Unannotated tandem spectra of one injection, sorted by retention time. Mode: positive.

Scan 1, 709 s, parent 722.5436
m/e, rel_int
117.0954, 55
175.1368, 47
380.2471, 67
389.2538, 65
409.2683, 80
438.2893, 96
438.7920, 40
447.2927, 96
467.3097, 100
467.8118, 42
496.3306, 95
496.8328, 44
505.3353, 78
525.3521, 73
554.3708, 40
563.3757, 67
621.4177, 73
679.4609, 85

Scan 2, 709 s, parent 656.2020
m/e, rel_int
133.0900, 87
389.2478, 70
403.2547, 61
424.2717, 72
431.2795, 67
432.2685, 59
453.2982, 70
460.2993, 65
461.2989, 61
467.3119, 75
482.3154, 76
496.3340, 88
504.3301, 78
518.3456, 63
533.3519, 100
548.3531, 59
555.3542, 66
563.3677, 83

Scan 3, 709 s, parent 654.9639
m/e, rel_int
117.0960, 100
175.1358, 66
380.2468, 48
424.2692, 71
432.2758, 55
446.2828, 72
453.2914, 55
467.3102, 64
482.3151, 53
496.3252, 70
504.3332, 67
512.3382, 57
519.3354, 71
526.3506, 51
554.3715, 50
569.3782, 52
577.3768, 51
591.3931, 58

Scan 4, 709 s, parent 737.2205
m/e, rel_int
117.0946, 96
175.1370, 56
373.2399, 58
402.2584, 59
409.2687, 85
431.2816, 100
433.2767, 68
438.2887, 72
447.2932, 85
460.3013, 89
460.8038, 62
467.3089, 60
489.3203, 86
496.3295, 76
518.3467, 62
621.4172, 62
665.4439, 57
723.4861, 73

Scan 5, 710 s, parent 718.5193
m/e, rel_int
117.0959, 93
157.1257, 38
175.1372, 71
186.1284, 54
233.1782, 55
380.2486, 60
389.2540, 74
409.2692, 69
438.2889, 86
447.2939, 100
467.3107, 85
496.3324, 81
505.3347, 97
525.3503, 62
563.3793, 69
621.4175, 69
679.4578, 80
714.9778, 63

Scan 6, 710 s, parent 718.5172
m/e, rel_int
117.0956, 100
175.1371, 60
233.1769, 39
313.2009, 39
380.2510, 43
389.2514, 78
409.2694, 76
438.2906, 87
447.2959, 95
467.3093, 79
496.3294, 73
505.3347, 92
525.3523, 58
554.3694, 45
563.3755, 81
621.4177, 74
679.4617, 78
714.9750, 35

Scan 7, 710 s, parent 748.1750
m/e, rel_int
447.2910, 2
725.1222, 2
725.4990, 84
725.6130, 2
725.8329, 100
726.0894, 3
726.1661, 76
726.2965, 2
726.5030, 39
726.8356, 13
727.1608, 4
744.4991, 4
744.8367, 9
745.1764, 7
745.5007, 7
745.8288, 4
746.1716, 3
746.4838, 2

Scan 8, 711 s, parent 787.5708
m/e, rel_int
99.0853, 74
117.0949, 78
175.1362, 82
233.1769, 89
409.2686, 99
417.2630, 90
447.2985, 81
463.2885, 74
467.3118, 74
475.3105, 70
475.8125, 68
504.3310, 100
505.3383, 68
562.3649, 95
637.4076, 67
679.4563, 69
740.1705, 82
740.5080, 86

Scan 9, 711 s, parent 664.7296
m/e, rel_int
226.9562, 90
380.2494, 75
389.2486, 60
393.2102, 59
409.2700, 57
429.2783, 57
438.2896, 100
467.3160, 78
496.3310, 66
525.3546, 98
554.3748, 60
554.8781, 58
583.3931, 75
621.4139, 59
643.4152, 57
644.9335, 94
645.1871, 65
645.4329, 72

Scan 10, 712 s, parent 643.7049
m/e, rel_int
117.0942, 41
157.1274, 50
177.1158, 39
375.2388, 43
388.2400, 72
395.2524, 65
409.2656, 54
410.2629, 62
439.2820, 41
467.3058, 59
477.3062, 44
518.3392, 40
525.3427, 41
547.3605, 49
640.4148, 58
640.9113, 100
641.4182, 77
641.6765, 58

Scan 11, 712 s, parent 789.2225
m/e, rel_int
117.0955, 86
157.1264, 65
165.1060, 62
186.1268, 67
380.2463, 95
388.2447, 79
417.2671, 70
446.2893, 100
447.2899, 95
467.3093, 70
475.3094, 80
504.3268, 76
525.3508, 61
533.3446, 87
621.4121, 71
637.4139, 65
679.4564, 63
725.8334, 95

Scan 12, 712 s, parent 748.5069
m/e, rel_int
226.9533, 2
725.1425, 2
725.3882, 2
725.4971, 98
725.8325, 100
726.0384, 2
726.1672, 81
726.3154, 2
726.5001, 36
726.8374, 16
727.1646, 4
727.5050, 2
744.4904, 2
744.8322, 11
745.1727, 12
745.5081, 8
745.8406, 4
746.1727, 2

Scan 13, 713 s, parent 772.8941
m/e, rel_int
115.0808, 38
117.0967, 51
409.2704, 30
419.2681, 30
424.2759, 30
438.2892, 32
453.2992, 40
467.3083, 30
505.3291, 34
511.3372, 37
540.3585, 31
679.4570, 35
725.4984, 100
725.8328, 77
726.1696, 92
726.5007, 30
737.5097, 32
767.5225, 31

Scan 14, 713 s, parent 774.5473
m/e, rel_int
117.0952, 58
389.2500, 34
395.2544, 44
438.2888, 38
447.2933, 40
453.2964, 56
467.3084, 43
482.3157, 54
496.3297, 38
505.3322, 37
511.3376, 47
511.8353, 35
525.3542, 41
725.4972, 97
725.8355, 100
726.1694, 74
737.5045, 40
767.5126, 45

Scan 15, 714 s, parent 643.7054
m/e, rel_int
157.1246, 59
175.1364, 73
363.2003, 58
402.2625, 76
409.2732, 100
417.2651, 64
431.2824, 65
454.2850, 59
460.2999, 60
467.3077, 62
496.8390, 64
504.3245, 59
512.3298, 61
526.3412, 73
570.3639, 63
640.4099, 73
640.9088, 79
641.4214, 84

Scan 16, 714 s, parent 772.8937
m/e, rel_int
117.0948, 50
395.2526, 35
409.2680, 39
424.2744, 31
438.2897, 30
453.2946, 38
467.3123, 46
477.3096, 27
482.3190, 36
496.3269, 31
505.3349, 39
563.3799, 30
598.3987, 31
725.4941, 75
725.8325, 100
726.1618, 62
726.5013, 41
737.5043, 29

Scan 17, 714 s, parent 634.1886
m/e, rel_int
89.0634, 26
158.9681, 39
226.9533, 100
417.2570, 32
438.2863, 29
446.2867, 38
453.3002, 45
511.3356, 26
518.3367, 28
540.3510, 36
562.3732, 24
569.3730, 23
591.3773, 24
606.4006, 33
609.3813, 28
627.4283, 29
631.4105, 73
632.4179, 39

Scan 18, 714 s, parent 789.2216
m/e, rel_int
99.0869, 82
115.0798, 86
117.0956, 100
157.1269, 71
186.1287, 74
417.2652, 69
438.2917, 78
446.2890, 79
460.2999, 77
467.3144, 89
475.3069, 67
504.3257, 69
591.3900, 92
637.4165, 71
679.4606, 70
725.4949, 92
725.8315, 67
737.5032, 95

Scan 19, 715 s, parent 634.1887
m/e, rel_int
81.0357, 35
158.9669, 56
226.9550, 100
417.2632, 35
424.2702, 40
431.2752, 47
453.3035, 36
461.2866, 39
475.3071, 39
482.3180, 56
504.3348, 37
525.3459, 40
533.3454, 52
540.3621, 39
555.3631, 44
606.4088, 39
620.4134, 39
631.4056, 52

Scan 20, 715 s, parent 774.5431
m/e, rel_int
117.0947, 49
186.1281, 38
389.2532, 38
409.2693, 36
424.2724, 38
453.2902, 67
467.3090, 49
482.3159, 48
496.3320, 40
511.3403, 42
525.3535, 45
540.3583, 44
621.4134, 37
725.4980, 78
725.8283, 100
726.1702, 47
726.5032, 37
737.5057, 37

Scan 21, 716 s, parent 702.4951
m/e, rel_int
87.0498, 66
99.0849, 73
115.0792, 52
117.0942, 70
157.1278, 48
175.1363, 69
186.1269, 51
226.9543, 100
429.2809, 43
439.2809, 50
446.2854, 55
475.3096, 56
519.3373, 46
570.3644, 47
621.4235, 48
679.4578, 52
698.9493, 43
699.9586, 52

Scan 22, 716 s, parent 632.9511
m/e, rel_int
90.9829, 38
117.0940, 28
157.1280, 28
158.9674, 97
226.9530, 60
403.2531, 36
409.2704, 33
432.2786, 41
467.3075, 28
475.3032, 46
482.3218, 34
489.3253, 63
554.3691, 28
562.3682, 33
576.3868, 36
591.3848, 29
630.9211, 35
631.4036, 100

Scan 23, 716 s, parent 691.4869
m/e, rel_int
115.0784, 31
117.0964, 54
175.1356, 34
226.9540, 54
417.2623, 36
421.2444, 35
424.2692, 31
439.2774, 31
468.3027, 33
496.3312, 41
504.3312, 36
591.3819, 31
606.3971, 31
656.1782, 32
688.4677, 33
688.9590, 65
689.2162, 59
689.4478, 100

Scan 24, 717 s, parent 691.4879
m/e, rel_int
117.0975, 65
133.0909, 69
226.9523, 73
381.2370, 63
389.2415, 64
417.2664, 57
425.2589, 54
438.2852, 55
446.2822, 63
461.2904, 70
467.3131, 62
468.2940, 55
599.3932, 62
670.9564, 54
688.4678, 65
688.7078, 57
689.1993, 59
689.4493, 100

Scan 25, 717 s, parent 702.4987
m/e, rel_int
117.0948, 35
133.0886, 31
157.1270, 38
175.1383, 37
226.9547, 100
432.2732, 35
504.3241, 28
505.3275, 29
511.3330, 31
519.3281, 33
583.3861, 32
584.3777, 29
621.4007, 32
681.9514, 51
682.2103, 46
682.4498, 32
698.9549, 35
699.4581, 36

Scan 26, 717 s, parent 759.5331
m/e, rel_int
117.0952, 64
157.1078, 59
186.1271, 74
375.2368, 60
380.2476, 64
431.2803, 81
433.2790, 59
438.2892, 75
460.3007, 73
460.8051, 72
467.3108, 100
489.3193, 85
496.3293, 89
679.4523, 58
737.4962, 78
740.1752, 75
740.5065, 68
756.4982, 59

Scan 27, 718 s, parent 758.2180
m/e, rel_int
87.0500, 57
99.0858, 61
117.0952, 100
157.1260, 60
175.1363, 74
233.1771, 62
373.2388, 57
402.2599, 57
431.2820, 99
447.2970, 60
489.3237, 77
496.3310, 57
505.3358, 55
518.3390, 65
607.4000, 57
665.4453, 59
679.4611, 65
754.8410, 54

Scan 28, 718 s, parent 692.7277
m/e, rel_int
117.0964, 100
226.9543, 82
381.2396, 87
431.2763, 90
439.2772, 80
446.2876, 100
447.2910, 72
453.2913, 73
461.2950, 97
468.2968, 89
475.3110, 74
504.3268, 99
512.3272, 70
562.8666, 70
563.3740, 81
577.3751, 76
599.3946, 76
679.4478, 79

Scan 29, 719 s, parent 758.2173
m/e, rel_int
99.0846, 64
117.0958, 77
175.1370, 100
380.2489, 50
389.2512, 52
402.2550, 47
409.2679, 66
431.2840, 52
433.2774, 67
438.2872, 58
460.3011, 82
489.3231, 92
505.3345, 48
525.3564, 52
547.3657, 58
563.3777, 52
679.4603, 56
737.5017, 71

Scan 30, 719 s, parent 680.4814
m/e, rel_int
117.0955, 36
175.1389, 32
388.2394, 30
417.2691, 37
482.3117, 26
497.3187, 30
511.3311, 35
548.3525, 32
555.3619, 28
562.8695, 29
676.9558, 28
677.2111, 42
677.4092, 64
677.4529, 54
677.9481, 100
678.2036, 100
678.4467, 67
678.7061, 30

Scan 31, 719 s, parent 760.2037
m/e, rel_int
99.0859, 64
117.0963, 84
157.1245, 62
175.1361, 60
380.2505, 60
389.2486, 64
402.2589, 83
409.2682, 100
431.2810, 91
438.2851, 60
447.2954, 62
460.3013, 93
467.3110, 93
496.3269, 78
518.3423, 60
518.8508, 59
679.4643, 70
737.5049, 61

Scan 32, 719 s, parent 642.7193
m/e, rel_int
175.1370, 40
380.2471, 58
389.2555, 41
403.2533, 42
409.2757, 44
438.2898, 71
467.3068, 71
467.8059, 40
496.3312, 88
512.3277, 37
525.3541, 44
525.8564, 41
541.3430, 55
547.3615, 39
554.3790, 52
599.3926, 37
640.4053, 100
640.9110, 81

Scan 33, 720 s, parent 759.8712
m/e, rel_int
117.0947, 75
175.1370, 63
380.2512, 51
409.2685, 72
431.2810, 68
433.2797, 60
438.2878, 68
460.3023, 100
467.3110, 84
489.3253, 70
491.3173, 48
496.3356, 54
505.3345, 47
518.3455, 68
525.3539, 68
621.4169, 52
723.4861, 56
737.4990, 65

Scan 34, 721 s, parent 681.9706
m/e, rel_int
99.0853, 54
117.0969, 82
133.0909, 59
388.2446, 60
417.2668, 100
468.3031, 54
482.3173, 78
489.3139, 50
504.3272, 69
512.3311, 61
526.3373, 68
526.8391, 66
533.3535, 58
540.3458, 51
570.3710, 68
613.3978, 70
678.4100, 65
679.4569, 93

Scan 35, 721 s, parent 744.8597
m/e, rel_int
117.0961, 32
380.2503, 28
389.2536, 33
409.2696, 33
438.2914, 51
447.2953, 48
467.3119, 49
496.3315, 37
505.3390, 34
554.3740, 29
563.3741, 29
621.4234, 33
679.4541, 31
725.4963, 89
725.8326, 100
726.1658, 58
726.4984, 31
737.4988, 37

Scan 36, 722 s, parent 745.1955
m/e, rel_int
117.0957, 51
389.2539, 58
409.2680, 63
438.2869, 64
438.7925, 40
447.2923, 66
467.3097, 61
496.3330, 64
496.8340, 43
505.3331, 51
525.3496, 42
563.3760, 43
621.4149, 45
679.4582, 55
725.4973, 95
725.8330, 100
726.1682, 60
737.4979, 65

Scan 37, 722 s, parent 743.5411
m/e, rel_int
117.0962, 50
175.1358, 50
389.2542, 62
409.2657, 64
438.2872, 72
447.2928, 65
467.3118, 57
496.3288, 66
505.3327, 51
554.3692, 46
563.3741, 47
679.4589, 49
725.5001, 76
725.8336, 96
737.5040, 71
740.1753, 63
740.5036, 100
740.8361, 52

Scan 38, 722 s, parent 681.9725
m/e, rel_int
108.0906, 70
117.0946, 75
144.0810, 84
175.1355, 78
366.2319, 75
395.2484, 73
417.2668, 78
453.2992, 97
482.3172, 78
482.8193, 73
504.3279, 73
512.3228, 79
526.3393, 100
570.3625, 87
591.3917, 71
606.3973, 70
678.4514, 78
679.4495, 88

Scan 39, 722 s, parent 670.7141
m/e, rel_int
117.0962, 43
381.2426, 30
417.2659, 41
461.7908, 30
475.3072, 34
482.3129, 30
490.3088, 29
497.3180, 29
533.3481, 49
555.3654, 36
562.3687, 44
577.3712, 30
656.1933, 42
656.4355, 38
667.1987, 100
667.4450, 87
667.7017, 49
667.9478, 40

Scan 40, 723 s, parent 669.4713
m/e, rel_int
226.9545, 61
388.2439, 18
410.2587, 19
417.2624, 20
446.2864, 19
468.3048, 18
504.3243, 24
511.3346, 24
533.8497, 17
665.9560, 55
666.2076, 100
666.4564, 99
666.6978, 49
666.9525, 85
667.1966, 85
667.4487, 39
667.6929, 23
667.9441, 24

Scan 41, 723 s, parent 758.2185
m/e, rel_int
117.0952, 88
175.1360, 88
233.1769, 70
402.2623, 71
409.2679, 84
431.2832, 87
433.2774, 65
438.2891, 82
460.3012, 100
467.3076, 76
489.3213, 88
496.3305, 87
505.3346, 87
518.3422, 94
525.3533, 86
547.3596, 73
607.4011, 62
723.4874, 67

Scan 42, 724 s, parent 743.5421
m/e, rel_int
117.0954, 77
380.2459, 58
389.2521, 68
409.2711, 71
438.2889, 87
447.2928, 93
467.3128, 100
467.8125, 50
496.3296, 76
505.3351, 72
525.3514, 69
554.3735, 50
563.3770, 66
621.4155, 63
679.4589, 64
725.8283, 47
737.5023, 78
740.5001, 89

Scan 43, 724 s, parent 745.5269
m/e, rel_int
117.0955, 53
380.2489, 70
389.2527, 55
409.2682, 78
438.2888, 82
447.2943, 63
467.3081, 100
467.8108, 54
496.3315, 73
496.8320, 57
505.3337, 53
525.3514, 48
554.3725, 46
563.3739, 51
679.4595, 71
725.4962, 61
725.8312, 47
737.4987, 78

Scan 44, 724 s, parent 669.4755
m/e, rel_int
87.0493, 23
89.0652, 20
117.0953, 20
158.9679, 29
175.1380, 23
226.9543, 47
391.2302, 21
424.2724, 25
475.3064, 22
504.3280, 23
555.3691, 27
665.9559, 52
666.2072, 80
666.4555, 100
666.7010, 44
666.9489, 49
667.1927, 57
667.4391, 53

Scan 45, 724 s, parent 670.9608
m/e, rel_int
117.0953, 54
395.2558, 49
417.2671, 62
439.2829, 66
453.2943, 55
468.2962, 59
475.3029, 76
482.3109, 50
519.3390, 45
562.3693, 59
569.3812, 45
584.3880, 47
591.3921, 53
634.4287, 46
656.1927, 46
656.4442, 48
667.4504, 79
669.4265, 100

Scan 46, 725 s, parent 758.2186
m/e, rel_int
117.0960, 100
175.1366, 74
389.2517, 48
402.2611, 59
409.2674, 54
431.2810, 53
433.2798, 54
438.2892, 73
447.2956, 55
460.3004, 69
467.3112, 65
489.3201, 73
489.8242, 57
496.3314, 65
505.3346, 56
518.3442, 50
547.3661, 49
737.4995, 76

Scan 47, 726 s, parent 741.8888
m/e, rel_int
117.0952, 63
175.1372, 46
380.2476, 61
389.2505, 50
409.2682, 94
438.2892, 100
447.2943, 82
467.3089, 87
467.8108, 44
496.3308, 71
496.8350, 59
505.3356, 66
525.3508, 84
554.3738, 57
563.3779, 57
621.4172, 55
679.4600, 66
737.5016, 82

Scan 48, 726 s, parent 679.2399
m/e, rel_int
117.0955, 41
133.0906, 35
144.0814, 28
175.1365, 44
374.2343, 32
475.3062, 40
482.3129, 40
489.3241, 28
505.3217, 34
519.3377, 38
525.3514, 31
541.3480, 36
598.4014, 28
620.4168, 37
634.4351, 31
659.4426, 47
659.9447, 32
677.4081, 100

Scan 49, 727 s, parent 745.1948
m/e, rel_int
117.0956, 52
380.2468, 55
389.2515, 61
409.2686, 86
409.7708, 41
438.2898, 100
438.7906, 46
447.2939, 78
467.3098, 95
496.3312, 77
505.3353, 58
525.3524, 76
525.8532, 41
554.3720, 58
563.3757, 56
621.4174, 52
679.4595, 64
737.5031, 69

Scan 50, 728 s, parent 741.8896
m/e, rel_int
117.0956, 76
175.1360, 44
380.2487, 74
389.2527, 70
409.2689, 78
438.2883, 98
438.7915, 48
447.2944, 73
467.3094, 100
496.3313, 84
496.8309, 45
505.3316, 74
525.3507, 61
554.3726, 60
563.3771, 58
621.4163, 63
679.4586, 71
737.5018, 86

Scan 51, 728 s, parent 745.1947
m/e, rel_int
117.0960, 58
175.1371, 39
380.2480, 53
389.2544, 55
409.2695, 79
438.2893, 100
447.2935, 73
467.3115, 86
467.8140, 44
496.3322, 74
496.8326, 42
505.3355, 57
525.3532, 65
554.3740, 41
563.3775, 51
621.4185, 53
679.4620, 58
737.5012, 73

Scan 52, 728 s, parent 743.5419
m/e, rel_int
117.0962, 64
175.1371, 63
380.2501, 61
389.2540, 52
409.2687, 66
438.2904, 100
438.7914, 42
447.2936, 75
467.3119, 96
496.3307, 67
496.8326, 45
505.3367, 68
525.3533, 68
554.3770, 53
563.3791, 51
621.4197, 62
679.4613, 72
737.5017, 82

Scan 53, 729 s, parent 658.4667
m/e, rel_int
117.0950, 39
175.1375, 49
226.9539, 99
389.2506, 41
410.2569, 40
453.2964, 54
468.3059, 41
482.3166, 41
496.3314, 46
496.8325, 39
504.3325, 55
540.3549, 59
555.3685, 46
562.3724, 39
655.9376, 73
656.1846, 78
656.4371, 100
656.6898, 50

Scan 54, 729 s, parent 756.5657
m/e, rel_int
117.0955, 92
175.1387, 59
380.2491, 52
409.2691, 54
431.2842, 89
433.2775, 63
438.2903, 58
460.3036, 100
467.3116, 78
489.3252, 93
491.3202, 58
496.3350, 67
518.3455, 87
525.3557, 62
547.3625, 68
547.8685, 54
679.4598, 56
737.5042, 68

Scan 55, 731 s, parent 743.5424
m/e, rel_int
117.0959, 64
175.1377, 57
380.2484, 56
389.2548, 46
409.2714, 85
438.2921, 100
438.7940, 46
447.2964, 77
467.3114, 89
467.8144, 57
496.3330, 88
505.3371, 68
525.3536, 75
554.3759, 49
563.3769, 64
621.4219, 73
679.4631, 75
737.5059, 85

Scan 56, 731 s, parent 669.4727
m/e, rel_int
115.0819, 38
117.0961, 48
158.9683, 35
175.1373, 56
226.9545, 85
395.2534, 38
424.2737, 48
447.2901, 36
453.3004, 30
461.2910, 35
468.3040, 35
482.3158, 32
533.3441, 29
665.9551, 41
666.2065, 86
666.4587, 100
666.7020, 30
667.4469, 36

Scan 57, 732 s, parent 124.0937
m/e, rel_int
77.0445, 3
83.0665, 26
84.0657, 3
105.0517, 3
106.0699, 6
107.0691, 9
121.0910, 4
122.1012, 20
124.0916, 100

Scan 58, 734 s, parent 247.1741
m/e, rel_int
83.0663, 3
107.0653, 8
124.0918, 100
125.0937, 5
148.0915, 23
149.0962, 1
165.1182, 10
189.1162, 2
206.1457, 1

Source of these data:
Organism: Mus musculus
Acquired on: impact
Preparation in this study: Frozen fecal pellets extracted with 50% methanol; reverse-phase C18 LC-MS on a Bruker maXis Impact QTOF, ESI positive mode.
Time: day 14 post-infection
Extract: 50% methanol
Treatment: uninfected control
Latitude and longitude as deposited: 32.84 N, 117.26 W
Health: healthy
Infection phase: post
Method: LC-MS C18 positive ESI, maXis Impact
Material: feces
